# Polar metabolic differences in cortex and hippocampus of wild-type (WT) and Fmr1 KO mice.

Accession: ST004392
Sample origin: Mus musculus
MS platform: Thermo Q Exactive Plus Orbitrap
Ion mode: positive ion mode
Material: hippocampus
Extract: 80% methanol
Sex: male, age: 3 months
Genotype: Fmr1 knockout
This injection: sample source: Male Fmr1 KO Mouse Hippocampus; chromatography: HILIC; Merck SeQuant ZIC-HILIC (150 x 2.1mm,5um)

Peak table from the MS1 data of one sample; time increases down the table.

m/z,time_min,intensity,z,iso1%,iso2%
253.143,1.89,1.8e5,-,-,-
200.201,1.89,1.7e5,-,-,-
221.117,1.89,1.7e5,-,-,-
161.096,1.89,1.7e5,-,-,-
221.153,1.89,1.6e5,-,-,-
223.169,1.89,1.5e5,-,-,-
159.117,1.89,1.4e5,-,-,-
121.065,1.89,1.4e5,-,-,-
348.238,1.89,1.3e5,-,-,-
143.107,1.89,1.2e5,-,-,-
394.243,1.89,1.1e5,-,-,-
332.206,1.89,1.1e5,-,-,-
315.180,1.89,1.1e5,-,-,-
334.222,1.89,1.0e5,-,-,-
145.101,1.89,7.8e4,-,-,-
249.148,1.89,7.8e4,-,-,-
228.196,1.89,7.6e4,-,-,-
211.169,1.89,7.6e4,-,-,-
139.075,1.92,6.2e5,-,-,-
227.128,1.92,5.8e5,-,-,-
336.201,1.92,5.2e5,1,17,-
131.070,1.92,5.1e5,-,-,-
118.065,1.92,5.1e5,-,-,-
165.091,1.92,4.9e5,-,-,-
278.160,1.92,4.8e5,-,-,-
181.122,1.92,4.8e5,-,-,-
92.037,1.92,4.6e5,-,-,-
201.127,1.92,4.5e5,-,-,-
125.060,1.92,4.2e5,-,-,-
324.201,1.92,3.7e5,-,-,-
292.175,1.92,3.6e5,-,-,-
197.117,1.92,2.8e5,-,-,-
294.191,1.92,2.7e5,-,-,-
209.154,1.92,2.7e5,-,-,-
215.128,1.92,2.6e5,-,-,-
213.148,1.92,2.5e5,-,-,-
157.086,1.92,2.3e5,-,-,-
243.123,1.92,2.3e5,-,-,-
185.117,1.92,2.3e5,-,-,-
135.117,1.92,2.2e5,-,-,-
209.117,1.92,2.0e5,-,-,-
183.138,1.92,1.8e5,-,-,-
281.196,1.92,1.8e5,-,-,-
165.127,1.92,1.7e5,-,-,-
111.044,1.92,1.7e5,-,-,-
350.217,1.92,1.7e5,-,-,-
251.185,1.92,1.7e5,-,-,-
338.217,1.92,1.7e5,-,-,-
191.107,1.92,1.6e5,-,-,-
328.233,1.92,1.6e5,-,-,-
364.233,1.92,1.6e5,-,-,-
301.164,1.92,1.4e5,-,-,-
225.112,1.92,1.4e5,-,-,-
143.070,1.92,1.4e5,-,-,-
366.248,1.92,1.3e5,-,-,-
83.086,1.92,1.3e5,-,-,-
311.206,1.92,1.3e5,-,-,-
127.112,1.92,1.2e5,-,-,-
257.138,1.92,1.1e5,-,-,-
155.070,1.92,1.1e5,-,-,-
73.065,1.92,1.1e5,-,-,-
276.180,1.92,1.1e5,-,-,-
211.096,1.92,1.0e5,-,-,-
398.238,1.92,1.0e5,-,-,-
266.160,1.92,1.0e5,-,-,-
240.196,1.92,9.2e4,-,-,-
316.265,1.92,9.1e4,-,-,-
283.190,1.92,8.6e4,-,-,-
214.099,1.92,8.4e4,-,-,-
189.112,1.92,7.6e4,-,-,-
265.216,1.92,7.0e4,-,-,-
155.107,1.94,5.4e5,-,-,-
139.112,1.94,5.4e5,-,-,-
352.233,1.94,4.8e5,-,-,-
171.102,1.94,4.0e5,-,-,-
246.170,1.94,3.1e5,-,-,-
370.295,1.94,2.5e5,-,-,-
229.143,1.94,2.3e5,-,-,-
337.237,1.94,2.3e5,-,-,-
93.070,1.94,2.1e5,-,-,-
289.164,1.94,2.0e5,-,-,-
113.096,1.94,2.0e5,-,-,-
153.127,1.94,1.9e5,-,-,-
257.222,1.94,1.8e5,-,-,-
241.143,1.94,1.6e5,-,-,-
432.280,1.94,1.6e5,-,-,-
201.112,1.94,1.5e5,-,-,-
382.243,1.94,1.4e5,-,-,-
137.132,1.94,1.4e5,-,-,-
181.086,1.94,1.3e5,-,-,-
290.196,1.94,1.2e5,-,-,-
336.237,1.94,1.2e5,-,-,-
199.133,1.94,1.2e5,-,-,-
237.170,1.94,1.1e5,-,-,-
410.274,1.94,1.1e5,-,-,-
698.288,1.94,9.2e4,-,-,-
85.029,1.94,9.1e4,-,-,-
304.175,1.94,8.8e4,-,-,-
120.089,1.94,7.4e4,-,-,-
244.154,1.94,6.7e4,-,-,-
